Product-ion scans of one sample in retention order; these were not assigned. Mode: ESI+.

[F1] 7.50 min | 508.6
strong (>30%): 508.6
medium (5-30%): 122.1 175.1 226.9 239.1 367.1 371.2 372.2 439.1 439.2 441.2 499.4 508.6
weak (<5%): 184.9 200.8 374.2 501.4 508.5

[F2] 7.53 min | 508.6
strong (>30%): 508.6
medium (5-30%): 227.0 371.2 439.1 440.1 460.3 508.8
weak (<5%): 161.6 176.9 190.9 226.9 256.3 268.0 323.1 375.0 408.8 457.2 464.5

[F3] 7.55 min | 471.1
strong (>30%): 471.1
medium (5-30%): 116.1 172.1 173.1 174.9 201.0 288.0 311.1 336.9 403.8 427.2 438.3 449.3 466.8 471.2 471.3 471.3 471.4

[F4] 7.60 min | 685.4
strong (>30%): 685.4
medium (5-30%): 226.9 321.9 465.2
weak (<5%): 96.9 252.9 264.1 294.9 463.0 463.2 498.9 523.6 549.5 551.5 566.9 621.9 685.1 685.6

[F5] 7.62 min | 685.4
strong (>30%): 685.4
medium (5-30%): 221.2 226.9 237.1 244.9 656.8 685.6 685.7
weak (<5%): 227.0 242.9 243.9 255.1 268.0 336.9 449.4 556.9 576.5 616.0

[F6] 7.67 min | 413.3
strong (>30%): 413.3
medium (5-30%): 46.7 147.1 217.2 226.9 244.9 300.2 335.5 349.2 410.3 410.8 411.3 411.3 411.3 413.2
weak (<5%): 301.1 371.2 372.2

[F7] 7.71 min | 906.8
strong (>30%): 226.9 362.9
medium (5-30%): 53.3 159.0 240.2 311.3 389.2 430.9 465.2 496.4 498.9 566.9 578.3 600.9 634.9 699.7 702.9 770.8

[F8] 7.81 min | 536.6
strong (>30%): 536.6
medium (5-30%): 104.8 230.9 268.8 283.3 304.8 318.8 352.9 400.8 455.0 471.8 507.9 533.3 533.8 534.3 534.4 534.5 536.3

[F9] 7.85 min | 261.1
strong (>30%): 261.1
medium (5-30%): 179.0 180.0 189.0 220.0 237.1 259.0 259.3 261.0 261.2
weak (<5%): 191.0

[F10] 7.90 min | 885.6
strong (>30%): 362.9 885.5
medium (5-30%): 227.0 240.9 242.9 271.0 352.8 420.9 430.9 576.2 588.5 640.8 647.8 776.8 777.3 820.7 840.4 883.7

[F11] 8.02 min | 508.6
strong (>30%): 508.6
weak (<5%): 240.3 256.3 256.3 259.5 270.3 284.3 306.9 360.3 385.7 431.3 468.7 471.8 472.4 506.3 506.6 506.8 508.8

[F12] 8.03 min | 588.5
strong (>30%): 588.5
medium (5-30%): 184.9 227.0 252.9 306.9 320.9 384.3 385.2 389.1 402.1 404.3 455.0 460.9 473.0 490.8 554.4 555.4 586.4

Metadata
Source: Cyanobacteria
MS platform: maXis
Preparation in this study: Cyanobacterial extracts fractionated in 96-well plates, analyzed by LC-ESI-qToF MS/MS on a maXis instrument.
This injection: method: LC-ESI-qToF MS/MS, maXis
Project: Cyanobacteria
MassIVE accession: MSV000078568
